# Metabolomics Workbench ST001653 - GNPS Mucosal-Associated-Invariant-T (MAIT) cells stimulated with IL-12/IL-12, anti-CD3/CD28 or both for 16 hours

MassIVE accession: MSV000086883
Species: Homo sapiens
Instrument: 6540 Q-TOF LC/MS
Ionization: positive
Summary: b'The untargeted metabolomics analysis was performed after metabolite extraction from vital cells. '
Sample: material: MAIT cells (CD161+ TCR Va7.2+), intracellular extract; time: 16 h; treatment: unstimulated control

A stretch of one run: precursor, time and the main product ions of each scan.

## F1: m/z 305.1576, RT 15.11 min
```
[305.158, 1.000]
[240.863, 0.230]
[114.053, 0.187]
[109.101, 0.148]
[101.058, 0.116]
[86.956, 0.105]
[173.024, 0.092]
[192.076, 0.081]
[290.140, 0.075]
[259.246, 0.074]
```

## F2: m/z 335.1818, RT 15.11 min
```
[335.182, 1.000]
[100.046, 0.352]
[204.992, 0.258]
[278.857, 0.195]
[150.011, 0.166]
[216.121, 0.160]
[284.183, 0.158]
[277.156, 0.152]
[224.868, 0.111]
[125.019, 0.103]
```

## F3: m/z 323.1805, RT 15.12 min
```
[323.179, 1.000]
[180.967, 0.864]
[264.157, 0.748]
[202.104, 0.747]
[102.089, 0.741]
[189.041, 0.699]
[266.883, 0.673]
[251.156, 0.585]
[107.083, 0.535]
[177.144, 0.496]
```

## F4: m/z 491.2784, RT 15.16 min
```
[89.060, 1.000]
[133.086, 0.849]
[177.112, 0.609]
[144.078, 0.521]
[469.258, 0.402]
[254.142, 0.274]
[491.278, 0.238]
[80.054, 0.215]
[166.087, 0.209]
[87.043, 0.169]
```

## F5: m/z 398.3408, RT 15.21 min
```
[398.341, 1.000]
[217.090, 0.170]
[77.036, 0.164]
[129.988, 0.146]
[80.949, 0.139]
[341.972, 0.138]
[279.100, 0.137]
[307.183, 0.094]
[206.084, 0.086]
[123.117, 0.083]
```

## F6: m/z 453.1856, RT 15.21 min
```
[453.188, 1.000]
[133.083, 0.065]
[319.113, 0.053]
[102.067, 0.052]
[251.122, 0.049]
[102.021, 0.044]
[209.072, 0.042]
[361.192, 0.040]
[159.077, 0.038]
[123.039, 0.036]
```

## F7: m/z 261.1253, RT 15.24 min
```
[88.025, 1.000]
[102.092, 0.792]
[113.026, 0.627]
[185.835, 0.105]
[247.247, 0.090]
[244.874, 0.088]
[88.049, 0.070]
[102.138, 0.044]
```

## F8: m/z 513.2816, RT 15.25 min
```
[513.281, 1.000]
[89.060, 0.021]
[489.919, 0.017]
[504.259, 0.012]
[106.948, 0.009]
[486.124, 0.009]
[87.044, 0.008]
[90.062, 0.008]
[283.112, 0.007]
[489.255, 0.007]
```

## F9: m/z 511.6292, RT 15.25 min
```
[89.060, 1.000]
[133.086, 0.671]
[67.016, 0.428]
[144.079, 0.187]
[73.064, 0.166]
[166.091, 0.163]
[177.111, 0.150]
[188.104, 0.139]
[131.069, 0.080]
[210.117, 0.074]
```

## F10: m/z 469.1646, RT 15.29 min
```
[89.060, 1.000]
[133.081, 0.876]
[332.838, 0.629]
[191.043, 0.547]
[209.112, 0.425]
[90.976, 0.409]
[145.046, 0.394]
[278.909, 0.353]
[287.118, 0.344]
[407.183, 0.237]
```

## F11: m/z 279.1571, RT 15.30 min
```
[191.134, 1.000]
[99.042, 0.700]
[124.048, 0.696]
[189.042, 0.674]
[178.068, 0.657]
[67.054, 0.656]
[227.139, 0.629]
[84.958, 0.605]
[136.058, 0.472]
[202.104, 0.443]
```

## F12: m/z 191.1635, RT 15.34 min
```
[162.091, 1.000]
[138.055, 0.945]
[122.966, 0.927]
[117.934, 0.875]
[105.961, 0.745]
[152.977, 0.713]
[128.944, 0.696]
[82.979, 0.609]
[135.103, 0.573]
[123.115, 0.144]
```

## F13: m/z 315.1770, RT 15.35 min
```
[107.072, 1.000]
[226.212, 0.859]
[210.078, 0.774]
[90.976, 0.749]
[180.976, 0.653]
[124.991, 0.626]
[248.875, 0.467]
[109.127, 0.170]
[182.942, 0.164]
[210.107, 0.142]
```

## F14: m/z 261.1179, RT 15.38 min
```
[67.054, 1.000]
[224.914, 0.441]
[187.223, 0.174]
[126.008, 0.160]
[212.884, 0.128]
[80.075, 0.074]
```

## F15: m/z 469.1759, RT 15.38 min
```
[469.182, 1.000]
[138.030, 0.109]
[249.073, 0.085]
[89.060, 0.067]
[167.082, 0.059]
[207.096, 0.040]
[277.110, 0.036]
[321.163, 0.035]
[245.143, 0.033]
[129.054, 0.028]
```

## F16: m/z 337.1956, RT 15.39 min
```
[337.196, 1.000]
[89.060, 0.407]
[121.060, 0.386]
[221.115, 0.378]
[138.062, 0.356]
[282.841, 0.348]
[202.105, 0.345]
[299.152, 0.298]
[306.175, 0.276]
[223.094, 0.268]
```

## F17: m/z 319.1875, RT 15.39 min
```
[319.184, 1.000]
[197.092, 0.570]
[91.057, 0.468]
[301.174, 0.467]
[145.047, 0.403]
[262.145, 0.403]
[265.187, 0.345]
[232.093, 0.319]
[234.933, 0.294]
[100.047, 0.291]
```

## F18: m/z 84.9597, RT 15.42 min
```
[73.493, 1.000]
[73.516, 0.096]
```

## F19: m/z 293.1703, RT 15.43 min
```
[74.059, 1.000]
[172.858, 0.837]
[70.072, 0.822]
[276.161, 0.802]
[153.038, 0.797]
[293.169, 0.753]
[82.944, 0.622]
[142.118, 0.539]
[193.068, 0.537]
[252.125, 0.532]
```

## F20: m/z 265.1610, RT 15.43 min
```
[134.034, 1.000]
[72.079, 0.457]
[184.906, 0.338]
[158.973, 0.239]
[124.071, 0.225]
[183.830, 0.190]
[148.092, 0.155]
[76.965, 0.143]
[175.026, 0.136]
[191.161, 0.069]
```

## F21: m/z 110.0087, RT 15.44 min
```
[68.982, 1.000]
[107.437, 0.243]
[101.362, 0.084]
[68.118, 0.064]
[105.394, 0.054]
[76.863, 0.042]
```

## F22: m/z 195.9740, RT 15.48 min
```
[195.975, 1.000]
[119.942, 0.824]
[91.054, 0.732]
[125.908, 0.395]
[132.996, 0.364]
[167.036, 0.337]
[129.997, 0.268]
[134.990, 0.253]
[122.970, 0.190]
[81.068, 0.154]
```

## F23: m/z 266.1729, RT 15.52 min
```
[266.176, 1.000]
[71.084, 0.414]
[137.093, 0.202]
[179.996, 0.169]
[135.118, 0.162]
[264.123, 0.126]
[210.193, 0.124]
[132.908, 0.120]
[236.156, 0.108]
[106.971, 0.077]
```

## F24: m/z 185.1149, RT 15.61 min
```
[130.161, 1.000]
[98.960, 0.497]
[100.956, 0.279]
[72.079, 0.260]
[97.939, 0.221]
[108.968, 0.211]
[71.084, 0.209]
[128.141, 0.194]
[114.967, 0.134]
[83.048, 0.099]
```

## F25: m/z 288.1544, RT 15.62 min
```
[90.978, 1.000]
[288.151, 0.537]
[211.875, 0.361]
[133.099, 0.207]
[64.014, 0.201]
[201.086, 0.162]
[178.987, 0.161]
[141.155, 0.135]
[259.133, 0.130]
[271.149, 0.130]
```

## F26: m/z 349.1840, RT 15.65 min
```
[349.183, 1.000]
[125.020, 0.144]
[131.085, 0.136]
[191.104, 0.118]
[167.066, 0.117]
[277.156, 0.092]
[268.161, 0.088]
[304.113, 0.082]
[276.055, 0.078]
[318.206, 0.059]
```

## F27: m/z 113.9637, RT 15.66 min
```
[70.063, 1.000]
[74.881, 0.664]
[72.939, 0.360]
[74.906, 0.105]
[70.094, 0.046]
```

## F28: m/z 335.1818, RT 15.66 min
```
[126.052, 1.000]
[212.202, 0.790]
[279.240, 0.784]
[234.184, 0.625]
[280.241, 0.480]
[289.070, 0.351]
[182.113, 0.306]
[305.170, 0.296]
[209.844, 0.243]
[93.030, 0.237]
```

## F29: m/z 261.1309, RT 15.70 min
```
[261.129, 1.000]
[202.144, 0.240]
[202.930, 0.204]
[84.960, 0.173]
[189.912, 0.166]
[123.040, 0.124]
[93.066, 0.078]
[182.931, 0.074]
[142.121, 0.059]
[68.057, 0.054]
```

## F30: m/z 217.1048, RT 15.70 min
```
[217.105, 1.000]
[80.948, 0.625]
[200.921, 0.375]
[107.073, 0.172]
[95.046, 0.129]
[83.085, 0.127]
[97.027, 0.099]
[122.952, 0.099]
[161.094, 0.078]
[107.945, 0.063]
```

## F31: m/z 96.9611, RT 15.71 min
```
[80.973, 1.000]
[81.011, 0.042]
```

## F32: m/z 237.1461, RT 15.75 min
```
[107.907, 1.000]
[149.132, 0.613]
[100.074, 0.608]
[71.047, 0.469]
[151.040, 0.415]
[121.033, 0.348]
[179.066, 0.344]
[221.067, 0.298]
[84.961, 0.213]
[121.055, 0.072]
```

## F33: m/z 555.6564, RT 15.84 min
```
[89.060, 1.000]
[254.142, 0.912]
[188.102, 0.879]
[73.064, 0.650]
[87.043, 0.617]
[287.185, 0.580]
[226.946, 0.521]
[177.112, 0.473]
[102.069, 0.467]
[133.083, 0.366]
```

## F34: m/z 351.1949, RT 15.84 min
```
[321.202, 1.000]
[90.976, 0.763]
[207.119, 0.487]
[82.944, 0.406]
[139.072, 0.370]
[293.063, 0.336]
[250.103, 0.302]
[121.101, 0.261]
[221.118, 0.213]
[150.014, 0.211]
```

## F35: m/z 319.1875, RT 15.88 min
```
[287.845, 1.000]
[80.947, 0.955]
[91.013, 0.738]
[302.177, 0.611]
[139.130, 0.524]
[189.040, 0.462]
[204.081, 0.457]
[124.111, 0.437]
[84.082, 0.423]
[202.180, 0.408]
```

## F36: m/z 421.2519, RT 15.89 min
```
[421.256, 1.000]
[90.976, 0.702]
[165.990, 0.281]
[226.947, 0.248]
[125.044, 0.218]
[376.133, 0.215]
[174.070, 0.209]
[229.114, 0.198]
[274.987, 0.189]
[407.122, 0.173]
```

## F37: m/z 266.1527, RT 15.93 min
```
[175.073, 1.000]
[80.946, 0.900]
[133.100, 0.865]
[81.071, 0.760]
[224.175, 0.393]
[211.105, 0.380]
[236.162, 0.334]
[177.114, 0.319]
[82.943, 0.287]
[250.172, 0.246]
```

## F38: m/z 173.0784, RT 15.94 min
```
[97.064, 1.000]
[96.960, 0.869]
[145.075, 0.699]
[146.083, 0.624]
[70.074, 0.598]
[147.089, 0.506]
[160.096, 0.432]
[130.940, 0.419]
[133.073, 0.370]
[173.080, 0.362]
```

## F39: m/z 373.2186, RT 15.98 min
```
[373.220, 1.000]
[353.710, 0.319]
[239.053, 0.293]
[205.154, 0.233]
[138.908, 0.194]
[307.186, 0.155]
[164.054, 0.153]
[109.062, 0.150]
[315.111, 0.150]
[318.168, 0.138]
```

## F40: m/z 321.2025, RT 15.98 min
```
[176.030, 1.000]
[277.093, 0.805]
[263.125, 0.804]
[264.867, 0.785]
[305.172, 0.632]
[60.052, 0.620]
[265.176, 0.587]
[123.042, 0.500]
[208.881, 0.468]
[291.154, 0.447]
```

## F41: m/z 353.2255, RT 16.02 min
```
[285.166, 1.000]
[185.038, 0.890]
[73.029, 0.789]
[233.155, 0.600]
[181.082, 0.464]
[185.134, 0.453]
[322.205, 0.414]
[158.964, 0.404]
[190.133, 0.348]
[155.008, 0.347]
```

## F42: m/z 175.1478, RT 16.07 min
```
[125.095, 1.000]
[95.031, 0.621]
[97.990, 0.620]
[65.009, 0.481]
[146.081, 0.413]
[161.119, 0.388]
[132.070, 0.370]
[147.090, 0.323]
[148.094, 0.264]
[106.063, 0.258]
```

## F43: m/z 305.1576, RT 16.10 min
```
[305.158, 1.000]
[84.043, 0.074]
[273.138, 0.062]
[172.836, 0.051]
[246.187, 0.048]
[64.063, 0.048]
[136.118, 0.032]
[214.921, 0.022]
[84.060, 0.019]
[246.936, 0.014]
```

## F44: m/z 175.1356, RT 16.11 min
```
[146.085, 1.000]
[160.100, 0.770]
[119.085, 0.539]
[92.950, 0.464]
[121.026, 0.414]
[95.084, 0.397]
[136.928, 0.243]
[133.998, 0.148]
[106.903, 0.097]
```

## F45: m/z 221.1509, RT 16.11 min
```
[120.078, 1.000]
[181.097, 0.562]
[128.143, 0.547]
[98.975, 0.526]
[165.151, 0.391]
[98.016, 0.179]
[151.924, 0.169]
[120.107, 0.152]
[91.017, 0.077]
[120.119, 0.068]
```

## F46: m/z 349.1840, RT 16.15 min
```
[349.185, 1.000]
[80.949, 0.241]
[240.143, 0.137]
[203.102, 0.123]
[236.098, 0.113]
[299.053, 0.104]
[279.157, 0.103]
[214.916, 0.101]
[175.097, 0.089]
[95.084, 0.085]
```

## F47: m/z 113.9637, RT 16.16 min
```
[96.997, 1.000]
[72.936, 0.955]
[71.047, 0.932]
[70.064, 0.770]
[72.973, 0.053]
```

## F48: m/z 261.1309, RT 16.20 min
```
[261.131, 1.000]
[87.045, 0.199]
[151.920, 0.170]
[97.099, 0.163]
[132.995, 0.144]
[112.990, 0.143]
[108.088, 0.126]
[163.911, 0.118]
[143.069, 0.089]
[145.017, 0.075]
```

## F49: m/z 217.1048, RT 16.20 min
```
[217.103, 1.000]
[80.947, 0.529]
[103.867, 0.112]
[201.082, 0.104]
[80.097, 0.087]
[84.924, 0.078]
[88.983, 0.044]
[106.072, 0.034]
[80.987, 0.023]
```

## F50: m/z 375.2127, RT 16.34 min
```
[375.213, 1.000]
[248.882, 0.401]
[345.205, 0.281]
[193.084, 0.259]
[357.202, 0.255]
[90.977, 0.187]
[106.950, 0.176]
[273.188, 0.168]
[296.214, 0.142]
[149.197, 0.134]
```

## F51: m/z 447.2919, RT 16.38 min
```
[447.292, 1.000]
[83.084, 0.152]
[318.192, 0.147]
[357.161, 0.089]
[259.082, 0.075]
[131.068, 0.071]
[235.127, 0.070]
[391.164, 0.068]
[163.108, 0.068]
[391.134, 0.065]
```

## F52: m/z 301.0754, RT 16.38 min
```
[284.885, 1.000]
[69.071, 0.974]
[282.259, 0.961]
[216.116, 0.870]
[244.869, 0.764]
[80.946, 0.700]
[273.823, 0.298]
[204.172, 0.264]
[178.065, 0.244]
[127.143, 0.242]
```

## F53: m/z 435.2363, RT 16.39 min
```
[179.069, 1.000]
[405.187, 0.782]
[90.975, 0.637]
[255.128, 0.589]
[379.212, 0.530]
[299.119, 0.509]
[279.118, 0.475]
[199.092, 0.456]
[389.229, 0.443]
[270.930, 0.439]
```

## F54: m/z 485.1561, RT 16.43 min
```
[351.885, 1.000]
[129.988, 0.901]
[350.890, 0.661]
[179.067, 0.588]
[80.947, 0.578]
[202.849, 0.560]
[412.808, 0.453]
[439.975, 0.431]
[367.053, 0.414]
[295.154, 0.403]
```

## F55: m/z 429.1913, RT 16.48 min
```
[133.065, 1.000]
[90.976, 0.142]
[399.172, 0.069]
[144.101, 0.069]
[383.220, 0.061]
[158.964, 0.058]
[81.032, 0.049]
[289.192, 0.049]
[399.193, 0.048]
[279.120, 0.046]
```

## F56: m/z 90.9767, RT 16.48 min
```
[85.932, 1.000]
[88.885, 0.289]
```

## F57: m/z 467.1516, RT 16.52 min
```
[319.114, 1.000]
[133.063, 0.495]
[451.170, 0.338]
[174.059, 0.211]
[105.067, 0.206]
[301.102, 0.196]
[199.089, 0.194]
[111.044, 0.191]
[210.118, 0.190]
[80.022, 0.184]
```

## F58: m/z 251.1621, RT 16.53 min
```
[83.084, 1.000]
[208.073, 0.783]
[119.083, 0.728]
[150.887, 0.572]
[121.100, 0.490]
[194.860, 0.396]
[79.052, 0.392]
[112.109, 0.324]
[90.977, 0.295]
[233.048, 0.143]
```

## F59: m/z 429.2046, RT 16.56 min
```
[133.065, 1.000]
[226.951, 0.297]
[90.976, 0.276]
[134.066, 0.160]
[369.893, 0.124]
[177.111, 0.112]
[158.961, 0.105]
[105.068, 0.093]
[298.237, 0.093]
[342.885, 0.093]
```

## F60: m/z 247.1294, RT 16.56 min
```
[167.092, 1.000]
[93.973, 0.746]
[91.053, 0.603]
[113.060, 0.503]
[113.907, 0.472]
[186.091, 0.468]
[89.941, 0.406]
[215.088, 0.315]
[119.080, 0.272]
[233.116, 0.265]
```

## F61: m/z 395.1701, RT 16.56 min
```
[395.169, 1.000]
[259.124, 0.537]
[123.081, 0.377]
[203.040, 0.347]
[83.008, 0.284]
[82.073, 0.274]
[123.042, 0.251]
[290.810, 0.178]
[310.882, 0.167]
[363.177, 0.127]
```

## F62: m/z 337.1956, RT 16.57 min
```
[337.195, 1.000]
[260.111, 0.719]
[237.107, 0.490]
[80.020, 0.405]
[250.139, 0.346]
[219.149, 0.340]
[305.174, 0.281]
[90.974, 0.281]
[319.187, 0.277]
[64.977, 0.257]
```

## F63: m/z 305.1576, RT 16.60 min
```
[305.156, 1.000]
[275.161, 0.086]
[95.047, 0.082]
[90.974, 0.072]
[92.895, 0.058]
[201.864, 0.057]
[194.854, 0.052]
[147.077, 0.049]
[80.023, 0.043]
[275.208, 0.041]
```

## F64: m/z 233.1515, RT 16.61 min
```
[84.958, 1.000]
[69.069, 0.544]
[121.102, 0.431]
[173.078, 0.403]
[190.158, 0.322]
[187.917, 0.268]
[113.908, 0.157]
[85.061, 0.127]
[233.149, 0.122]
[219.006, 0.104]
```

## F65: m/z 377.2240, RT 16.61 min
```
[377.229, 1.000]
[361.160, 0.400]
[138.064, 0.364]
[333.155, 0.263]
[85.083, 0.260]
[333.240, 0.228]
[341.170, 0.200]
[302.842, 0.198]
[348.223, 0.198]
[362.219, 0.146]
```

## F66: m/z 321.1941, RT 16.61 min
```
[184.889, 1.000]
[135.116, 0.865]
[232.888, 0.390]
[304.227, 0.376]
[305.172, 0.318]
[95.083, 0.314]
[277.178, 0.284]
[233.072, 0.196]
[281.002, 0.172]
[305.203, 0.140]
```

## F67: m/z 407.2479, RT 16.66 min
```
[194.204, 1.000]
[211.090, 0.891]
[165.086, 0.750]
[277.138, 0.722]
[147.118, 0.679]
[389.256, 0.647]
[277.845, 0.627]
[378.231, 0.606]
[204.995, 0.566]
[377.187, 0.535]
```

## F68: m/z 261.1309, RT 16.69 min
```
[261.127, 1.000]
[85.028, 0.234]
[105.067, 0.194]
[102.093, 0.170]
[141.002, 0.162]
[84.959, 0.112]
[245.097, 0.107]
[206.115, 0.064]
[92.120, 0.029]
[206.143, 0.014]
```

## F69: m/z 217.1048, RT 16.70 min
```
[217.104, 1.000]
[80.946, 0.812]
[175.082, 0.484]
[110.973, 0.478]
[155.068, 0.396]
[130.956, 0.333]
[156.173, 0.232]
[158.151, 0.203]
[107.966, 0.178]
[126.056, 0.114]
```

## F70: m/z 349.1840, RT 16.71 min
```
[349.183, 1.000]
[332.254, 0.250]
[247.093, 0.240]
[190.921, 0.199]
[305.207, 0.192]
[210.897, 0.162]
[248.134, 0.157]
[111.043, 0.153]
[248.093, 0.115]
[307.152, 0.108]
```

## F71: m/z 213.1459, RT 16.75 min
```
[96.961, 1.000]
[82.945, 0.641]
[81.950, 0.447]
[160.112, 0.368]
[67.052, 0.197]
[156.956, 0.161]
[156.970, 0.071]
[82.987, 0.043]
```

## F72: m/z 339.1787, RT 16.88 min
```
[90.976, 1.000]
[339.177, 0.831]
[133.064, 0.613]
[179.102, 0.473]
[203.053, 0.415]
[279.155, 0.368]
[207.097, 0.366]
[208.109, 0.322]
[256.849, 0.292]
[294.204, 0.242]
```

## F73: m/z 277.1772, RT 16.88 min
```
[277.177, 1.000]
[80.947, 0.990]
[90.974, 0.833]
[123.079, 0.696]
[112.110, 0.555]
[120.043, 0.442]
[232.094, 0.383]
[123.039, 0.373]
[69.069, 0.252]
[176.832, 0.250]
```

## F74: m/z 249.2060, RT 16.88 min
```
[84.960, 1.000]
[118.078, 0.732]
[106.063, 0.603]
[139.073, 0.371]
[98.973, 0.369]
[164.000, 0.246]
[186.086, 0.202]
[85.067, 0.110]
[118.107, 0.068]
[61.909, 0.062]
```

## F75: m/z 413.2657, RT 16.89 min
```
[90.976, 1.000]
[385.161, 0.478]
[249.144, 0.430]
[413.263, 0.360]
[370.201, 0.349]
[89.062, 0.313]
[341.150, 0.221]
[330.133, 0.210]
[107.086, 0.201]
[176.083, 0.200]
```

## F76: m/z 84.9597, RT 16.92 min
```
[67.934, 1.000]
[60.080, 0.261]
[61.930, 0.238]
```

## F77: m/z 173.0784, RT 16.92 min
```
[93.900, 1.000]
[146.083, 0.867]
[133.076, 0.789]
[97.963, 0.701]
[160.110, 0.692]
[71.049, 0.419]
[100.929, 0.295]
[112.955, 0.167]
[85.942, 0.153]
[160.062, 0.151]
```

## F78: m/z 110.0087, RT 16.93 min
```
[70.979, 1.000]
[77.111, 0.358]
[71.003, 0.104]
```

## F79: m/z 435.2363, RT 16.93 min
```
[435.235, 1.000]
[381.152, 0.365]
[352.149, 0.325]
[337.126, 0.283]
[291.120, 0.198]
[418.736, 0.150]
[320.128, 0.130]
[84.081, 0.127]
[224.099, 0.127]
[141.014, 0.126]
```

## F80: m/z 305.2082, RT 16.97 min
```
[305.209, 1.000]
[190.040, 0.225]
[138.927, 0.111]
[247.168, 0.099]
[90.975, 0.090]
[143.083, 0.072]
[132.123, 0.056]
[232.873, 0.009]
```

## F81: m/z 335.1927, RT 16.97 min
```
[305.206, 1.000]
[108.089, 0.745]
[121.103, 0.615]
[263.110, 0.577]
[294.036, 0.572]
[211.076, 0.483]
[163.071, 0.422]
[64.977, 0.407]
[135.116, 0.385]
[305.170, 0.337]
```

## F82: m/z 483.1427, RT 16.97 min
```
[82.945, 1.000]
[164.078, 0.695]
[337.124, 0.548]
[281.133, 0.399]
[123.039, 0.380]
[64.016, 0.378]
[158.961, 0.344]
[319.136, 0.295]
[271.077, 0.293]
[292.830, 0.286]
```

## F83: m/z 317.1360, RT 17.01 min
```
[317.134, 1.000]
[203.100, 0.689]
[256.262, 0.607]
[88.075, 0.592]
[301.734, 0.264]
[169.080, 0.258]
[274.249, 0.249]
[233.149, 0.192]
[230.248, 0.160]
[122.105, 0.108]
```

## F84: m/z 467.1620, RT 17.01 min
```
[467.166, 1.000]
[424.079, 0.098]
[80.947, 0.091]
[155.031, 0.091]
[401.224, 0.083]
[135.002, 0.073]
[353.078, 0.070]
[301.102, 0.069]
[301.841, 0.061]
[187.134, 0.057]
```

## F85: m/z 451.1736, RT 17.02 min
```
[451.172, 1.000]
[208.132, 0.179]
[383.135, 0.156]
[353.152, 0.128]
[219.098, 0.105]
[263.160, 0.104]
[415.047, 0.103]
[377.132, 0.102]
[178.038, 0.098]
[363.211, 0.093]
```

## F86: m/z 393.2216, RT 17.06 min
```
[64.978, 1.000]
[257.109, 0.682]
[133.097, 0.477]
[165.086, 0.382]
[82.943, 0.379]
[361.229, 0.362]
[362.236, 0.349]
[239.011, 0.346]
[197.083, 0.291]
[223.142, 0.287]
```

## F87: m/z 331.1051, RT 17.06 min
```
[124.938, 1.000]
[171.070, 0.808]
[331.103, 0.641]
[84.044, 0.579]
[193.066, 0.432]
[242.246, 0.413]
[83.057, 0.344]
[215.128, 0.323]
[98.983, 0.316]
[244.065, 0.316]
```

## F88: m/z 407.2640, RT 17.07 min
```
[377.229, 1.000]
[310.833, 0.665]
[69.070, 0.595]
[153.054, 0.553]
[389.229, 0.503]
[271.127, 0.496]
[90.977, 0.483]
[251.087, 0.432]
[164.076, 0.425]
[278.793, 0.407]
```

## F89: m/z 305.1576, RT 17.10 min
```
[305.158, 1.000]
[266.008, 0.087]
[212.238, 0.072]
[161.012, 0.066]
[245.097, 0.046]
[264.044, 0.044]
[220.884, 0.028]
[190.060, 0.028]
[88.878, 0.024]
[221.015, 0.015]
```

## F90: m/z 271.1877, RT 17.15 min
```
[187.230, 1.000]
[74.096, 0.592]
[271.190, 0.521]
[102.093, 0.434]
[186.220, 0.384]
[107.088, 0.354]
[123.077, 0.266]
[169.913, 0.235]
[97.026, 0.222]
[188.232, 0.220]
```

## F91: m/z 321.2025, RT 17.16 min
```
[321.204, 1.000]
[291.124, 0.542]
[189.044, 0.389]
[96.086, 0.362]
[191.996, 0.237]
[251.120, 0.195]
[110.068, 0.192]
[183.063, 0.187]
[292.198, 0.170]
[251.139, 0.144]
```

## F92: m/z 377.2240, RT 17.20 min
```
[177.088, 1.000]
[347.218, 0.924]
[82.944, 0.566]
[157.897, 0.535]
[249.147, 0.534]
[279.118, 0.515]
[112.076, 0.494]
[210.996, 0.433]
[80.946, 0.399]
[246.162, 0.312]
```

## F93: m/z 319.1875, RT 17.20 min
```
[319.189, 1.000]
[73.073, 0.363]
[274.800, 0.232]
[233.069, 0.155]
[257.182, 0.134]
[72.043, 0.109]
[303.192, 0.094]
[209.090, 0.070]
[292.109, 0.048]
[256.874, 0.047]
```

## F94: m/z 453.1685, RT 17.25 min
```
[453.174, 1.000]
[239.125, 0.529]
[381.179, 0.326]
[317.159, 0.302]
[187.035, 0.261]
[395.239, 0.247]
[393.262, 0.227]
[428.680, 0.218]
[439.229, 0.204]
[421.255, 0.193]
```

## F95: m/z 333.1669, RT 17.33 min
```
[333.164, 1.000]
[93.070, 0.786]
[183.031, 0.556]
[277.099, 0.539]
[203.001, 0.524]
[187.066, 0.469]
[136.061, 0.381]
[219.098, 0.303]
[136.931, 0.275]
[270.787, 0.274]
```

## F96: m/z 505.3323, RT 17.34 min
```
[505.333, 1.000]
[89.968, 0.128]
[90.977, 0.098]
[82.944, 0.094]
[442.797, 0.094]
[105.030, 0.092]
[461.237, 0.086]
[233.943, 0.080]
[186.120, 0.063]
[305.166, 0.060]
```

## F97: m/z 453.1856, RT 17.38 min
```
[453.187, 1.000]
[281.166, 0.098]
[82.944, 0.059]
[223.130, 0.058]
[86.031, 0.055]
[80.949, 0.047]
[159.078, 0.044]
[399.120, 0.041]
[362.874, 0.039]
[138.088, 0.039]
```

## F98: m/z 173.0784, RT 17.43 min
```
[131.069, 1.000]
[93.975, 0.890]
[105.031, 0.657]
[100.932, 0.567]
[133.930, 0.565]
[64.018, 0.229]
[131.116, 0.067]
[133.957, 0.056]
[105.073, 0.046]
```

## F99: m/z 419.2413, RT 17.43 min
```
[419.241, 1.000]
[90.976, 0.127]
[379.011, 0.111]
[346.150, 0.083]
[216.925, 0.078]
[64.978, 0.078]
[262.147, 0.077]
[219.140, 0.058]
[135.079, 0.052]
[91.052, 0.046]
```

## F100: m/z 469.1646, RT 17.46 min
```
[339.126, 1.000]
[405.276, 0.832]
[93.031, 0.697]
[265.063, 0.518]
[255.095, 0.505]
[181.082, 0.407]
[195.100, 0.398]
[219.099, 0.366]
[325.107, 0.365]
[341.112, 0.345]
```

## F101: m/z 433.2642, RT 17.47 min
```
[365.276, 1.000]
[366.280, 0.367]
[308.269, 0.331]
[126.051, 0.294]
[262.221, 0.274]
[309.270, 0.270]
[155.069, 0.214]
[377.192, 0.214]
[307.269, 0.206]
[113.096, 0.186]
```

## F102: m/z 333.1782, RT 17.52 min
```
[270.279, 1.000]
[123.128, 0.770]
[277.101, 0.620]
[203.104, 0.616]
[237.108, 0.587]
[194.112, 0.581]
[245.115, 0.508]
[303.198, 0.502]
[149.095, 0.489]
[285.264, 0.370]
```

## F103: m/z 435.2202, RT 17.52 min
```
[148.077, 1.000]
[226.187, 0.670]
[254.900, 0.626]
[405.253, 0.623]
[170.156, 0.612]
[90.978, 0.590]
[312.915, 0.562]
[348.796, 0.556]
[317.171, 0.549]
[126.052, 0.536]
```

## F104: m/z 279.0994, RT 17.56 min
```
[106.062, 1.000]
[173.876, 0.542]
[222.006, 0.487]
[147.082, 0.366]
[196.001, 0.355]
[82.944, 0.246]
[250.172, 0.216]
[238.049, 0.201]
[81.945, 0.161]
[128.986, 0.160]
```

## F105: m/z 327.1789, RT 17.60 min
```
[327.177, 1.000]
[217.119, 0.306]
[138.013, 0.203]
[253.141, 0.172]
[95.084, 0.148]
[136.054, 0.117]
[149.057, 0.108]
[242.897, 0.081]
[97.064, 0.076]
[241.137, 0.064]
```

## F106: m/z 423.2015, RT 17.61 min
```
[423.196, 1.000]
[136.050, 0.345]
[121.061, 0.327]
[158.960, 0.227]
[391.164, 0.225]
[129.987, 0.219]
[223.092, 0.218]
[240.226, 0.214]
[314.859, 0.190]
[355.142, 0.173]
```

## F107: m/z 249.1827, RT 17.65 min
```
[105.032, 1.000]
[112.098, 0.875]
[69.071, 0.529]
[163.116, 0.367]
[67.052, 0.111]
[69.898, 0.085]
[112.139, 0.063]
[105.076, 0.042]
```

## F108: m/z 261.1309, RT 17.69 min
```
[261.134, 1.000]
[69.070, 0.110]
[175.881, 0.086]
[200.127, 0.064]
[225.932, 0.045]
[68.092, 0.037]
[204.961, 0.036]
[214.855, 0.022]
[175.903, 0.019]
[210.249, 0.014]
```

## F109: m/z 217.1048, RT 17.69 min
```
[201.206, 1.000]
[217.103, 0.848]
[175.029, 0.591]
[119.016, 0.553]
[187.099, 0.518]
[113.108, 0.492]
[161.130, 0.296]
[119.088, 0.281]
[166.076, 0.273]
[72.043, 0.178]
```

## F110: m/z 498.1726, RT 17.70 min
```
[452.179, 1.000]
[453.183, 0.285]
[226.951, 0.124]
[422.166, 0.115]
[451.172, 0.090]
[423.182, 0.078]
[176.921, 0.051]
[454.174, 0.050]
[400.843, 0.048]
[158.962, 0.047]
```

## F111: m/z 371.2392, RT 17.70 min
```
[307.186, 1.000]
[217.121, 0.742]
[303.139, 0.668]
[62.982, 0.618]
[107.087, 0.611]
[315.125, 0.510]
[221.009, 0.409]
[339.214, 0.305]
[268.105, 0.286]
[333.135, 0.279]
```

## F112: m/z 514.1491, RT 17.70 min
```
[468.156, 1.000]
[467.143, 0.507]
[439.146, 0.225]
[177.115, 0.187]
[311.127, 0.178]
[226.951, 0.166]
[149.052, 0.158]
[416.223, 0.142]
[139.032, 0.114]
[251.097, 0.103]
```

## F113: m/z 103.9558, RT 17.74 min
```
[62.929, 1.000]
[61.169, 0.283]
[69.706, 0.081]
```

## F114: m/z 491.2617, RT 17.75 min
```
[491.261, 1.000]
[90.977, 0.150]
[80.948, 0.084]
[162.104, 0.044]
[355.815, 0.039]
[220.936, 0.038]
[288.919, 0.037]
[424.896, 0.031]
[426.788, 0.026]
[429.721, 0.022]
```

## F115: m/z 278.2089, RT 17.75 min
```
[80.947, 1.000]
[153.955, 0.728]
[185.129, 0.622]
[136.058, 0.590]
[278.210, 0.582]
[260.152, 0.548]
[206.153, 0.483]
[195.011, 0.472]
[201.158, 0.472]
[164.081, 0.449]
```

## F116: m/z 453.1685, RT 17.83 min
```
[453.168, 1.000]
[105.032, 0.006]
```

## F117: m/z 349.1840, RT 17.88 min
```
[349.185, 1.000]
[60.056, 0.134]
[214.913, 0.133]
[278.144, 0.082]
[125.096, 0.062]
[239.122, 0.060]
[82.943, 0.054]
[106.874, 0.027]
[286.911, 0.027]
[209.886, 0.020]
```

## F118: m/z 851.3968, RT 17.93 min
```
[437.194, 1.000]
[438.195, 0.370]
[190.054, 0.134]
[828.072, 0.115]
[226.949, 0.102]
[830.287, 0.097]
[424.891, 0.097]
[495.042, 0.096]
[580.868, 0.094]
[135.000, 0.092]
```
